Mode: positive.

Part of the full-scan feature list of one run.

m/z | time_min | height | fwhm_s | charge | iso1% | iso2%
223.987 | 12.50 | 1.5e1 | 4 | - | - | -
111.981 | 12.50 | 1.4e1 | 7 | - | - | -
110.519 | 12.50 | 6.1e0 | 3 | - | - | -
101.008 | 12.50 | 5.1e0 | 4 | - | - | -
149.026 | 12.51 | 2.3e1 | 6 | - | - | -
125.974 | 12.51 | 1.3e1 | 5 | - | - | -
112.523 | 12.51 | 2.2e1 | 5 | - | - | -
128.952 | 12.51 | 1.9e1 | 3 | - | - | -
243.889 | 12.52 | 2.2e1 | 10 | - | - | -
140.956 | 12.52 | 1.3e1 | 8 | - | - | -
283.888 | 12.52 | 3.0e0 | 2 | - | - | -
113.017 | 12.53 | 2.5e1 | 23 | - | - | -
145.956 | 12.53 | 2.2e1 | 3 | - | - | -
223.994 | 12.54 | 2.1e1 | 4 | - | - | -
451.367 | 12.54 | 5.1e0 | 5 | - | - | -
102.509 | 12.56 | 6.1e0 | 3 | - | - | -
239.895 | 12.56 | 5.1e0 | 6 | - | - | -
146.993 | 12.56 | 5.1e0 | 5 | - | - | -
426.765 | 12.56 | 3.0e0 | 5 | - | - | -
240.884 | 12.57 | 5.1e0 | 3 | - | - | -
125.967 | 12.58 | 1.1e1 | 8 | - | - | -
101.070 | 12.58 | 1.1e1 | 12 | - | - | -
179.006 | 12.58 | 4.1e0 | 4 | - | - | -
263.891 | 12.58 | 2.0e0 | 5 | - | - | -
169.976 | 12.59 | 9.1e0 | 6 | - | - | -
225.997 | 12.59 | 3.0e0 | 3 | - | - | -
114.984 | 12.59 | 3.0e0 | 6 | - | - | -
468.397 | 12.60 | 1.2e1 | 6 | - | - | -
101.505 | 12.60 | 9.1e0 | 4 | - | - | -
119.959 | 12.60 | 3.0e0 | 5 | - | - | -
466.736 | 12.60 | 2.0e0 | 5 | - | - | -
183.976 | 12.61 | 6.1e0 | 5 | - | - | -
151.978 | 12.61 | 5.1e0 | 3 | - | - | -
100.959 | 12.62 | 8.1e0 | 5 | - | - | -
526.424 | 12.62 | 5.1e0 | 5 | - | - | -
146.983 | 12.62 | 4.1e0 | 6 | - | - | -
115.966 | 12.63 | 2.8e1 | 3 | - | - | -
109.519 | 12.63 | 5.8e0 | 10 | - | - | -
539.408 | 12.63 | 3.0e0 | 5 | - | - | -
473.334 | 12.64 | 1.5e1 | 5 | - | - | -
113.019 | 12.65 | 2.3e1 | 6 | - | - | -
110.518 | 12.65 | 6.1e0 | 4 | - | - | -
140.462 | 12.65 | 3.0e0 | 6 | - | - | -
115.970 | 12.66 | 2.7e1 | 4 | - | - | -
256.924 | 12.66 | 8.1e0 | 4 | - | - | -
167.988 | 12.66 | 5.1e0 | 4 | - | - | -
100.436 | 12.66 | 2.0e0 | 3 | - | - | -
149.027 | 12.67 | 2.6e1 | 3 | - | - | -
100.012 | 12.68 | 1.6e1 | 5 | - | - | -
517.381 | 12.68 | 8.1e0 | 5 | - | - | -
129.957 | 12.68 | 3.0e0 | 5 | - | - | -
140.995 | 12.68 | 2.8e1 | 9 | - | - | -
128.957 | 12.68 | 1.7e1 | 3 | - | - | -
130.969 | 12.68 | 1.6e1 | 7 | - | - | -
111.809 | 12.68 | 3.0e0 | 4 | - | - | -
160.987 | 12.69 | 4.7e0 | 5 | - | - | -
102.504 | 12.69 | 3.0e0 | 4 | - | - | -
163.998 | 12.70 | 6.1e0 | 4 | - | - | -
178.998 | 12.71 | 1.2e1 | 4 | - | - | -
110.019 | 12.72 | 3.6e1 | 21 | - | - | -
337.279 | 12.73 | 3.0e1 | 6 | - | - | -
130.965 | 12.73 | 1.2e1 | 5 | - | - | -
114.022 | 12.73 | 7.1e0 | 4 | - | - | -
109.517 | 12.73 | 3.0e0 | 5 | - | - | -
138.978 | 12.74 | 1.2e1 | 3 | - | - | -
335.241 | 12.74 | 4.1e0 | 4 | - | - | -
386.321 | 12.74 | 4.1e0 | 5 | - | - | -
243.888 | 12.75 | 2.1e1 | 5 | - | - | -
101.072 | 12.75 | 1.4e1 | 7 | - | - | -
424.360 | 12.75 | 4.1e0 | 4 | - | - | -
284.911 | 12.76 | 1.2e1 | 7 | - | - | -
165.992 | 12.77 | 2.6e1 | 7 | - | - | -
223.995 | 12.77 | 2.3e1 | 4 | - | - | -
429.319 | 12.77 | 2.1e1 | 3 | - | - | -
256.920 | 12.77 | 8.1e0 | 5 | - | - | -
111.859 | 12.77 | 4.1e0 | 5 | - | - | -
469.393 | 12.77 | 4.1e0 | 2 | - | - | -
100.957 | 12.78 | 8.1e0 | 6 | - | - | -
408.327 | 12.78 | 4.1e0 | 5 | - | - | -
113.521 | 12.79 | 4.1e0 | 5 | - | - | -
385.290 | 12.79 | 1.2e1 | 3 | - | - | -
101.510 | 12.79 | 8.1e0 | 5 | - | - | -
108.964 | 12.80 | 9.1e0 | 4 | - | - | -
102.101 | 12.80 | 5.8e0 | 3 | - | - | -
109.962 | 12.80 | 3.0e0 | 5 | - | - | -
125.968 | 12.81 | 1.1e1 | 3 | - | - | -
363.286 | 12.81 | 7.1e0 | 6 | - | - | -
117.935 | 12.81 | 3.0e0 | 5 | - | - | -
363.318 | 12.82 | 1.1e1 | 4 | - | - | -
510.281 | 12.82 | 4.1e0 | 4 | - | - | -
102.007 | 12.82 | 3.0e0 | 5 | - | - | -
110.891 | 12.82 | 3.0e0 | 6 | - | - | -
140.957 | 12.83 | 1.1e1 | 7 | - | - | -
100.014 | 12.84 | 1.6e1 | 11 | - | - | -
101.010 | 12.84 | 8.1e0 | 5 | - | - | -
130.002 | 12.84 | 6.1e0 | 3 | - | - | -
482.377 | 12.84 | 5.1e0 | 5 | - | - | -
200.989 | 12.84 | 4.1e0 | 5 | - | - | -
115.967 | 12.84 | 2.6e1 | 15 | - | - | -
145.952 | 12.84 | 1.6e1 | 6 | - | - | -
